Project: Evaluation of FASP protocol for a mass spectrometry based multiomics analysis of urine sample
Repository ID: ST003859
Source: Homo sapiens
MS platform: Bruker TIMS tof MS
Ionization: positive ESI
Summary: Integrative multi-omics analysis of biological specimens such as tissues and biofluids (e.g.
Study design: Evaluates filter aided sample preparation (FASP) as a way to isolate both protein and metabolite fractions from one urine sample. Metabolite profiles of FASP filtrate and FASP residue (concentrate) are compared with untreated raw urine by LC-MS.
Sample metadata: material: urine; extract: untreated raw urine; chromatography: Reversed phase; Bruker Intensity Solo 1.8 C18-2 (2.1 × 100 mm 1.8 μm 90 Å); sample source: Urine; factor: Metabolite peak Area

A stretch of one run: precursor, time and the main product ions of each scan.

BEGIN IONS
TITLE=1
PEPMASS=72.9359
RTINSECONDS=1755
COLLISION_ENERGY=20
54.6711 21
62.0344 21
63.7244 21
69.3383 21
72.9348 100
END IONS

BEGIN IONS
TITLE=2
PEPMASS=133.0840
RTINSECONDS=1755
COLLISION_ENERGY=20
51.0514 100
51.9538 91
87.1156 82
107.9980 82
110.9316 82
END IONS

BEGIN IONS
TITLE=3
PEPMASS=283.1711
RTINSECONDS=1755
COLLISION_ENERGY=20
40.1039 4
40.8398 4
45.0329 100
46.0356 21
57.0701 22
57.0934 22
62.8018 4
69.0676 31
92.2848 4
101.6520 4
END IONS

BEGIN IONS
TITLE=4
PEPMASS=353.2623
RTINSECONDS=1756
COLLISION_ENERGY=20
44.0567 11
45.0322 100
60.0547 46
64.0033 11
71.9309 57
94.9475 11
175.0340 11
188.7916 11
291.2291 49
304.8715 11
END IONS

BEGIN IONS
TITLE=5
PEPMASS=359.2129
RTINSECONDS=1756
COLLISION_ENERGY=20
69.9969 100
108.9934 100
127.9148 100
128.8604 100
129.0585 100
135.1277 100
148.8901 100
152.8904 100
164.1122 100
169.9028 100
END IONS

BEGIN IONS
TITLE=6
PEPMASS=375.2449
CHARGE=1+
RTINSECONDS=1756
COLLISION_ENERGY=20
63.0649 6
68.0565 6
82.9405 6
179.1034 17
214.8652 22
237.8045 14
249.1104 17
260.8549 18
319.1887 29
375.2437 100
END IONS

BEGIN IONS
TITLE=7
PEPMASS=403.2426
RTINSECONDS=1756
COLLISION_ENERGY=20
57.0686 100
149.0936 100
197.1930 22
200.0416 22
205.0520 22
221.9701 22
238.9819 100
296.8457 22
306.0362 22
324.6788 22
END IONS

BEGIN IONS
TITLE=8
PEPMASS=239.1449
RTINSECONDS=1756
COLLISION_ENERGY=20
43.1620 5
44.0921 5
45.0328 100
50.4535 5
53.0388 24
54.0869 5
57.7571 5
58.9921 7
77.6236 5
89.0598 26
END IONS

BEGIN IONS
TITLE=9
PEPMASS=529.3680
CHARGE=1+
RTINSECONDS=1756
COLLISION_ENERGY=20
73.0287 100
86.8884 16
111.0475 16
124.0829 16
194.1678 16
242.1394 16
277.8831 60
387.1945 52
403.2232 48
529.3720 21
END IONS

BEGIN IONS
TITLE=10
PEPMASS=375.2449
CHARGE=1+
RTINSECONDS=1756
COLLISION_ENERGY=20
85.0957 7
87.8698 7
110.8786 7
138.9584 7
167.2133 7
220.0588 7
228.0812 7
313.8060 22
332.9343 28
375.2432 100
END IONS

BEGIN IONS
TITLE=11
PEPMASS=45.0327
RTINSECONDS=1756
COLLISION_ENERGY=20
44.0116 100
END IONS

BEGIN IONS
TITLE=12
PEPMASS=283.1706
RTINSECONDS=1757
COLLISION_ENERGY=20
41.0380 27
44.0120 26
45.0327 100
45.4614 5
55.0552 23
57.0696 18
69.0688 52
70.0732 20
139.1082 20
206.9202 15
END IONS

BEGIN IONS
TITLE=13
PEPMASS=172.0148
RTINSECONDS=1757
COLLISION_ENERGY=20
48.5319 100
50.4156 100
86.3063 100
109.4533 100
128.9300 100
168.0212 100
168.1373 100
END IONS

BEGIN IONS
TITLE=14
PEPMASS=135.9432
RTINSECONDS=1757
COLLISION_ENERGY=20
45.9822 100
52.1352 100
55.3519 100
56.2913 100
62.2128 100
77.7594 100
80.0377 100
84.5514 100
87.7549 100
94.6002 100
END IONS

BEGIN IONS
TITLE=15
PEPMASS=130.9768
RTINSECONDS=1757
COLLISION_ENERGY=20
40.9081 100
50.8383 90
54.1818 90
59.1087 90
65.4981 90
69.6922 90
91.7917 90
95.5335 90
102.1724 90
109.8219 90
END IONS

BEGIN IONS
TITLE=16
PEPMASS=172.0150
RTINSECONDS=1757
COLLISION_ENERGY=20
101.9057 100
107.9621 100
143.0944 100
150.1701 100
END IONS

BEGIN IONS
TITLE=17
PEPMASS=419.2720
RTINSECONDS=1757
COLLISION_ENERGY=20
46.0760 5
87.9966 5
179.0681 5
212.8490 5
275.2956 5
278.7592 5
286.7800 19
290.9825 5
305.0192 15
419.2707 100
END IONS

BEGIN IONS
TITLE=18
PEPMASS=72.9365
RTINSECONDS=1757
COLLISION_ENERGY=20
47.8423 10
49.6429 10
52.8001 10
55.9333 100
61.1734 10
62.7595 10
63.7169 10
END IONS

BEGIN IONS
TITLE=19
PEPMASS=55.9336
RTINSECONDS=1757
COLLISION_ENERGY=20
45.8959 9
49.0390 9
55.9331 100
END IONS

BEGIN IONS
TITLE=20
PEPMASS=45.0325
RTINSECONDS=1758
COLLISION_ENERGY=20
41.2345 100
END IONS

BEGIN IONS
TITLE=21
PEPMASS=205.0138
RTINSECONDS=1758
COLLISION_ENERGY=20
65.9339 18
72.9355 74
188.1960 18
190.9983 100
192.9869 18
194.8122 18
END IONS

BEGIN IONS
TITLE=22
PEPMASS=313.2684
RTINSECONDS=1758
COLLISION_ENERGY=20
55.9368 100
61.0382 75
75.9379 18
134.8851 53
181.8382 18
183.0100 18
185.9233 94
207.8618 65
249.7656 18
275.2435 18
END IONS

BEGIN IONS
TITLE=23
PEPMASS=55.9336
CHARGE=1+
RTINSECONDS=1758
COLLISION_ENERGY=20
41.0414 10
55.9335 100
END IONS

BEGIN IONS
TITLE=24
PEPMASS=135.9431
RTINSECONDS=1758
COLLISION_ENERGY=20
41.1719 18
61.3210 18
77.1342 18
78.9978 78
83.0207 18
84.8291 18
93.7035 18
100.8928 18
102.9669 100
114.4554 18
END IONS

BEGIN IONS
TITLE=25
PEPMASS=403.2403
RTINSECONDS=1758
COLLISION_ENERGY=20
68.0565 12
103.8570 12
131.1669 12
144.9921 12
203.0404 12
271.2736 12
275.8893 17
282.2603 12
337.8688 60
403.2368 100
END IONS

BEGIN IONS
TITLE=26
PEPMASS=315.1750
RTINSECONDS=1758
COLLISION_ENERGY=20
173.0186 13
175.9814 13
185.9406 100
195.1152 71
198.9050 13
209.9371 65
240.0065 13
265.9209 13
271.3357 13
303.8158 13
END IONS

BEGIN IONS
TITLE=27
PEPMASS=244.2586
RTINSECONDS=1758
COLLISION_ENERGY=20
51.9175 30
95.0533 30
105.8656 30
113.1275 30
124.8650 30
146.9099 30
166.1845 30
185.9492 67
201.1680 30
244.2617 100
END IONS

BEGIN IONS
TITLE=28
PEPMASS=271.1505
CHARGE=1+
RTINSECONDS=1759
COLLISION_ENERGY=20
44.8889 21
48.1189 21
48.8851 21
54.3520 88
69.1709 21
86.4436 21
134.9194 67
136.6631 21
157.2431 21
254.2397 100
END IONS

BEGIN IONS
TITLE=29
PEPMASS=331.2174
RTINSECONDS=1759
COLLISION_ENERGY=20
57.0686 100
69.0675 56
72.9360 47
115.0533 47
194.0891 54
210.0087 42
227.8960 44
228.9678 29
234.9493 11
256.9349 60
END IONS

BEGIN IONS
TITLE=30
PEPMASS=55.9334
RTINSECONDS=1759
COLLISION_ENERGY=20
45.2328 15
45.7799 15
46.4791 15
46.8183 15
55.9326 100
END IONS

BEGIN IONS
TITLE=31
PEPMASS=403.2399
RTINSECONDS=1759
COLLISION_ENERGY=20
161.8008 36
229.0197 36
230.8952 100
261.0836 36
END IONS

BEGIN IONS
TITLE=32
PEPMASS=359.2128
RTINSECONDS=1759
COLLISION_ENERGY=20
47.9816 18
55.0156 18
133.1635 18
142.8802 18
183.8807 18
244.0557 18
284.9278 100
295.1368 18
304.1693 18
305.2283 18
END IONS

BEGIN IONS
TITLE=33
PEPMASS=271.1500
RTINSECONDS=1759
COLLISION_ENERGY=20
43.9587 13
55.0179 73
75.0640 98
150.9316 55
160.9082 49
173.9900 49
174.9839 82
183.1016 75
254.2468 100
255.0063 43
END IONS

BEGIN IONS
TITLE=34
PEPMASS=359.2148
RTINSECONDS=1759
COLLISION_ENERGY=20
54.9317 18
57.0319 100
211.9099 18
228.8985 18
278.0249 18
319.1067 18
325.1320 18
327.8897 18
331.1451 18
359.2108 71
END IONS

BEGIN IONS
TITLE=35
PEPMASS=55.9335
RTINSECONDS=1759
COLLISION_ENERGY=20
44.7942 10
55.9340 100
END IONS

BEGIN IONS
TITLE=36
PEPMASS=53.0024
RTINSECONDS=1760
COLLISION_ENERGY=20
40.6151 100
41.7833 100
END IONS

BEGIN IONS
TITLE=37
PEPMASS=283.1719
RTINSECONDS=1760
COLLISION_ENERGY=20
45.0334 100
51.8474 14
54.2327 14
55.6141 14
63.5802 14
66.0331 52
71.0847 85
85.9212 14
90.3981 14
124.9899 70
END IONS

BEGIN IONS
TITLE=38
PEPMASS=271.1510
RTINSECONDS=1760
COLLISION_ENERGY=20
55.9323 100
72.9356 69
86.0058 15
113.9382 41
114.9569 51
139.1382 15
150.8991 15
150.9394 72
210.9390 87
254.2439 30
END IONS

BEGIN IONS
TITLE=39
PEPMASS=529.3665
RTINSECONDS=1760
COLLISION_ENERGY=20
58.0309 22
59.9941 22
155.8626 22
177.1235 95
205.8834 22
291.2263 67
320.0424 85
321.7868 40
472.3088 100
482.7812 83
END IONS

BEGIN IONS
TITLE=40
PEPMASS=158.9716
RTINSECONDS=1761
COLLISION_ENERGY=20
51.2065 12
54.8900 57
55.9334 45
56.9406 100
60.3892 12
63.3186 12
71.5013 12
74.2816 12
85.6534 12
88.8123 12
END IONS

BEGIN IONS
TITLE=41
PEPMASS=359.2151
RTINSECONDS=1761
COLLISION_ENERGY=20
67.0537 67
119.0473 100
143.1208 18
213.8270 18
221.1232 18
281.7139 18
281.8153 25
285.1989 18
END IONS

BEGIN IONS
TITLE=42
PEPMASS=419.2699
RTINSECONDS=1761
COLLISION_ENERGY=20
45.0324 56
49.9524 9
79.9365 9
119.0178 32
154.9221 9
155.7998 9
174.1223 9
245.0736 42
334.8739 32
419.2701 100
END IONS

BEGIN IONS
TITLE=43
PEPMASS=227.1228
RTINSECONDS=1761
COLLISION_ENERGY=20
51.0224 100
114.9401 17
121.9579 17
221.8015 17
END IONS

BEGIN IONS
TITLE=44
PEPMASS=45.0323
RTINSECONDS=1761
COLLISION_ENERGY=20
40.6472 100
END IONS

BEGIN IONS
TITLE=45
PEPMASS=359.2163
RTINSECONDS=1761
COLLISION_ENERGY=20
128.8551 18
171.2144 18
173.9833 100
179.1901 18
232.0481 18
248.2576 18
267.9702 18
271.8304 18
322.9452 78
359.2127 57
END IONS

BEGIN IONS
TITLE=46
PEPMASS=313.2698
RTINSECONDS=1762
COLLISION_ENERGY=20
45.0324 77
91.0673 15
147.1538 15
149.9117 100
161.1138 15
241.1572 15
246.9888 15
257.9516 15
304.6821 15
END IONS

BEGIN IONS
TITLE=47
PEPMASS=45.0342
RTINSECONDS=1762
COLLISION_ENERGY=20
40.0084 100
END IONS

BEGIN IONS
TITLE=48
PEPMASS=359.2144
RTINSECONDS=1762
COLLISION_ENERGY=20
57.0720 76
101.9184 20
103.9499 20
132.9009 100
134.8812 20
141.1794 20
143.8776 20
184.1685 20
187.9460 20
335.3053 22
END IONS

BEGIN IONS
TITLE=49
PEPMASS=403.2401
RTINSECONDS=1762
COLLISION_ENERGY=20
163.8968 19
211.8276 19
233.1339 19
266.9243 60
272.0379 77
323.8495 19
339.3240 100
370.7976 19
END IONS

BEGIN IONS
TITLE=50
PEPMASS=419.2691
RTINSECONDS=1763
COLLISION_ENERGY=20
46.0398 26
57.9137 26
60.0403 26
95.1176 26
101.9184 26
107.8935 26
118.9341 26
301.8630 100
341.2366 100
419.2737 85
END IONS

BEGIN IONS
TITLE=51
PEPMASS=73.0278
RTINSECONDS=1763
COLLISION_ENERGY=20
45.3958 50
49.5533 50
50.4066 50
50.8697 50
55.9345 100
56.1687 50
58.1172 50
59.9332 50
END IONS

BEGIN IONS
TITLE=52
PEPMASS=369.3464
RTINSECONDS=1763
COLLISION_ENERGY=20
46.0355 77
61.0398 100
71.0860 79
133.1039 54
143.9045 66
147.1157 72
161.1302 61
176.9101 59
193.0003 46
245.2212 54
END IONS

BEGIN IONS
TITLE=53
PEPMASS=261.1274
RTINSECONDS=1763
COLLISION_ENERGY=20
45.0320 95
56.9726 16
81.9359 16
85.0029 16
97.9466 16
126.0904 16
129.0656 85
141.9328 47
158.9720 51
261.1252 100
END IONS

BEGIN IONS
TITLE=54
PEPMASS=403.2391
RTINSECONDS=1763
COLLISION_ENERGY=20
43.9503 10
92.0162 10
100.0358 10
112.1167 10
242.1687 10
262.8899 10
281.8881 10
286.1313 10
366.9426 35
403.2393 100
END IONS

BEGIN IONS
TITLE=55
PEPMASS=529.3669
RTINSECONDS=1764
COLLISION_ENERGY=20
45.0334 100
89.8699 11
119.9682 11
126.0904 11
134.0883 11
165.2032 11
282.8943 24
332.9678 16
410.1643 28
461.8942 12
END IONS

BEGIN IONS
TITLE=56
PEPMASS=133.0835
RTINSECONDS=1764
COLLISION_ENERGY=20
45.7587 17
50.0435 17
71.5013 17
72.9358 100
74.2680 17
111.4619 17
121.6821 17
END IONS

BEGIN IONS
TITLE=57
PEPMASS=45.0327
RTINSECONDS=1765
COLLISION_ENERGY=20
42.0083 100
END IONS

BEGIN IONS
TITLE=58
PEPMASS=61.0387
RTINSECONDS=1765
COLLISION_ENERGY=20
46.5552 100
END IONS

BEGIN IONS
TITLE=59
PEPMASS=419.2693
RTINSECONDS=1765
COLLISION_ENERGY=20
70.9959 11
83.0594 11
93.9074 11
121.9301 11
123.8957 11
151.1483 100
159.9747 11
161.9948 11
281.9804 11
419.2733 71
END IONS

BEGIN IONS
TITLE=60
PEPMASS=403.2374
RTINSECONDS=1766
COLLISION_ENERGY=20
61.0383 85
92.0811 15
98.9447 15
100.9923 15
113.9596 100
150.9415 15
254.9589 15
259.7191 15
262.8236 15
403.2380 53
END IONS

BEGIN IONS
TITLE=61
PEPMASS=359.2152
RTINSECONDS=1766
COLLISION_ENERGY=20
57.0664 100
156.9118 38
234.8800 28
290.9342 15
END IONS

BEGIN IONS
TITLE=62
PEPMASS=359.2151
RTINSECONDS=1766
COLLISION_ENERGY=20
57.0212 18
87.8698 18
181.7873 18
183.8828 18
194.8664 69
198.0947 100
223.9974 84
243.8888 18
258.9173 80
302.0710 80
END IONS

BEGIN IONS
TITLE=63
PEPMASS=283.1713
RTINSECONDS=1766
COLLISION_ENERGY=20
45.0330 100
57.0688 16
59.0474 19
67.0525 13
247.2411 13
265.2491 11
END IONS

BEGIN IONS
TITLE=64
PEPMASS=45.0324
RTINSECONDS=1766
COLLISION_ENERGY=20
42.2663 100
42.3378 100
END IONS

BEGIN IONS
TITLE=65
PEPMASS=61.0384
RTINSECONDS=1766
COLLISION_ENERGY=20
56.4046 100
END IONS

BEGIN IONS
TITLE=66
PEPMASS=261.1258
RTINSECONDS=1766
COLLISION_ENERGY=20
49.9449 69
49.9790 25
54.0037 25
106.9421 25
151.0033 25
174.9591 25
191.9316 25
200.0638 25
228.9936 25
261.1270 100
END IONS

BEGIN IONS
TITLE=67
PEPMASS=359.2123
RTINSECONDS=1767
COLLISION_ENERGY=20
44.0564 81
71.0849 100
80.9600 17
115.1020 17
144.8861 17
243.9670 77
297.8704 64
341.8295 17
END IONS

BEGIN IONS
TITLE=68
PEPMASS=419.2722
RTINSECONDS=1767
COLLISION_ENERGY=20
68.8889 12
73.9028 12
99.0447 12
135.0108 12
138.9954 12
146.8794 12
159.8435 12
279.8439 47
359.2193 53
419.2694 100
END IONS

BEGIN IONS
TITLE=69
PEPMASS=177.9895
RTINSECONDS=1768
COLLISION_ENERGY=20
66.9408 100
81.8335 100
85.4673 100
89.4175 100
92.3422 100
142.2796 100
144.3871 100
150.2125 100
176.2025 100
END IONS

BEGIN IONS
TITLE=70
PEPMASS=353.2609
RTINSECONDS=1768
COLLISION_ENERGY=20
61.0394 100
73.0275 44
105.9562 14
144.1115 14
166.8863 16
170.8362 14
188.9950 67
198.1454 16
220.7681 14
237.9849 14
END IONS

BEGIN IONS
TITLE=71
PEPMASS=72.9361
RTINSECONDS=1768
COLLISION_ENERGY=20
59.6221 100
59.8846 100
68.8784 100
70.9813 100
71.2039 100
END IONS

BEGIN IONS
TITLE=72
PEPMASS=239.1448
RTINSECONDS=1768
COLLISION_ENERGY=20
43.0156 20
45.0332 100
45.6067 5
52.9761 5
65.6713 5
67.0538 30
72.0446 5
131.0014 24
144.9543 19
172.0235 20
END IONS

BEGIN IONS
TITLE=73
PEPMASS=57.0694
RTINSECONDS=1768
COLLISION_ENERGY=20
41.2910 100
45.9140 100
53.0104 100
END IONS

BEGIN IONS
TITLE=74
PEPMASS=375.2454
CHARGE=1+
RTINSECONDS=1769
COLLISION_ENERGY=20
54.9317 5
96.1135 5
98.9742 23
119.9304 5
139.1178 5
156.8882 11
278.7592 5
317.2004 6
333.1732 19
375.2427 100
END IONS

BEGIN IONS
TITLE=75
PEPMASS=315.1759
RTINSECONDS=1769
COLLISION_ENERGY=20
60.0720 19
115.0868 19
168.9474 19
202.8121 19
220.9125 100
242.9029 72
279.1162 19
END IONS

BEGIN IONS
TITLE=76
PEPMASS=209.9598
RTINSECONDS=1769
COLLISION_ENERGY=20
59.0480 100
113.1392 12
171.8525 12
177.8168 12
END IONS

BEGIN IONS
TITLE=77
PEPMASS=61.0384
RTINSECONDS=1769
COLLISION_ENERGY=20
43.3274 100
48.1908 100
53.0963 100
END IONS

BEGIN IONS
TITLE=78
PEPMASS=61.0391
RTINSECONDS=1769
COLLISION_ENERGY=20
42.6052 100
46.0014 100
50.9437 100
END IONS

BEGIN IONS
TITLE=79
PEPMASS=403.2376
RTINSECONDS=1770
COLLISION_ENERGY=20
63.0886 100
181.9442 100
188.1270 100
203.1300 100
257.7774 100
261.8105 100
271.0872 100
286.1606 100
310.9222 100
322.0616 100
END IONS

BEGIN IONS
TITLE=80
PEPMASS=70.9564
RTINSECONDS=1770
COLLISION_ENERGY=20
40.4010 64
45.6418 64
55.9312 100
57.2137 64
58.0405 64
58.4700 64
65.9467 64
END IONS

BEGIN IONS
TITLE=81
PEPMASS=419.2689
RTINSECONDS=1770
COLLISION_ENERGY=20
136.8874 21
150.0026 21
216.7882 21
227.0948 21
249.2492 21
268.0525 21
270.9889 21
302.9643 100
312.9439 79
354.8126 95
END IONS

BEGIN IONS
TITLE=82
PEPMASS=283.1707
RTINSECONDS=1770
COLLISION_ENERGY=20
43.0528 23
45.0328 100
46.0635 19
46.0846 3
55.0532 40
69.0692 17
73.0271 13
83.0853 13
120.9744 11
162.9983 12
END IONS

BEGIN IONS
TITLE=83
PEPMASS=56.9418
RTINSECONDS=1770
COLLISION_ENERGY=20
42.3102 100
42.9887 100
END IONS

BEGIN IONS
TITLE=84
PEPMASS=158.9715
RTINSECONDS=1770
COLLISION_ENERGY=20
49.1734 24
51.7342 24
56.9395 100
61.8959 24
106.5914 24
118.3623 24
124.4719 24
149.9391 24
END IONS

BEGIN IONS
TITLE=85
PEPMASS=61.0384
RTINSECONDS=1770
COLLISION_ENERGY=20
49.2054 100
58.4147 100
END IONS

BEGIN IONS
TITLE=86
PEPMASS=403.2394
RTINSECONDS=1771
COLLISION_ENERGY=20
68.0033 10
81.0420 10
133.8882 10
143.0004 10
161.9368 10
202.1679 10
211.9974 31
213.1226 44
297.2733 80
403.2386 100
END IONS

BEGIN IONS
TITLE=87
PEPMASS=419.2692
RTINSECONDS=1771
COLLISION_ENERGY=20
57.9160 11
68.0980 11
71.0848 48
112.9671 11
123.8939 11
148.8940 11
216.8460 11
234.0588 11
240.8831 32
419.2707 100
END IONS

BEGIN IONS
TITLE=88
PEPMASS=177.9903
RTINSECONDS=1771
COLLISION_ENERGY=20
64.9283 100
101.9025 100
165.0013 100
171.0273 100
171.1034 100
END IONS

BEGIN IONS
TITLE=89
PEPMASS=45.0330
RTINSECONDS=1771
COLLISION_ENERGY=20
42.4299 100
END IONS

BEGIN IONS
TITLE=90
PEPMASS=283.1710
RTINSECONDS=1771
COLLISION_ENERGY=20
43.0527 8
45.0331 100
46.0387 29
57.0687 18
67.0513 18
89.0583 18
109.9698 17
116.9935 16
175.1425 13
238.0743 11
END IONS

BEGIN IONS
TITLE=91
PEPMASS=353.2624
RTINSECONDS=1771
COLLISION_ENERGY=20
57.0686 80
61.0386 62
83.0190 100
129.9600 16
132.9007 16
260.7536 16
270.8599 41
272.7926 16
289.9271 16
311.7598 16
END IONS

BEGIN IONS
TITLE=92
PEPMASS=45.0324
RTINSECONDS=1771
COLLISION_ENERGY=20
44.0254 100
END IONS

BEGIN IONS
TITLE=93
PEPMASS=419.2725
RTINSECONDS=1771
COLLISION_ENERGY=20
66.0028 16
81.1156 16
146.0843 16
153.8168 16
154.9686 43
171.8072 17
240.8527 48
298.8673 71
377.2576 43
419.2690 100
END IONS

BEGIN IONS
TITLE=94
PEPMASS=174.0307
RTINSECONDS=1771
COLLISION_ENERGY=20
57.9926 29
72.9866 89
77.9147 14
85.1073 14
96.9041 14
114.9772 14
145.0964 100
END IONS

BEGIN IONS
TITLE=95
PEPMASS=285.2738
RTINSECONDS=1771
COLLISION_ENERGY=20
42.9557 15
45.0332 83
57.0646 32
104.1423 15
104.9668 15
137.0290 15
138.1351 15
163.0387 15
174.0560 15
240.2138 100
END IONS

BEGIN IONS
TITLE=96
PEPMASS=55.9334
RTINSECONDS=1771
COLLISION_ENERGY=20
55.9334 100
END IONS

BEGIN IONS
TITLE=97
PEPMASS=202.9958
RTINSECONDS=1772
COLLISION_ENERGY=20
41.7853 24
42.2693 24
44.9985 24
60.3135 24
63.8525 24
66.1510 24
70.9573 100
88.2134 24
110.7810 24
123.7295 24
END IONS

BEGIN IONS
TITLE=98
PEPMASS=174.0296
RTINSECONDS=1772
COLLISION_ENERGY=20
45.1335 100
67.4769 100
73.2126 100
107.4108 100
112.7166 100
128.2456 100
132.6652 100
138.5492 100
138.8769 100
144.2059 100
END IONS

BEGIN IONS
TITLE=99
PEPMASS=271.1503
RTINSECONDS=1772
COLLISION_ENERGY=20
55.9371 63
57.0674 61
58.0645 100
85.9416 10
129.0514 10
200.1705 10
208.9552 48
227.9459 10
254.2468 46
END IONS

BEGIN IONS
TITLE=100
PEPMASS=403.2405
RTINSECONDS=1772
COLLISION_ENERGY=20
82.0270 26
136.0501 26
244.2129 26
292.2278 26
305.8327 26
353.7825 26
403.2378 100
END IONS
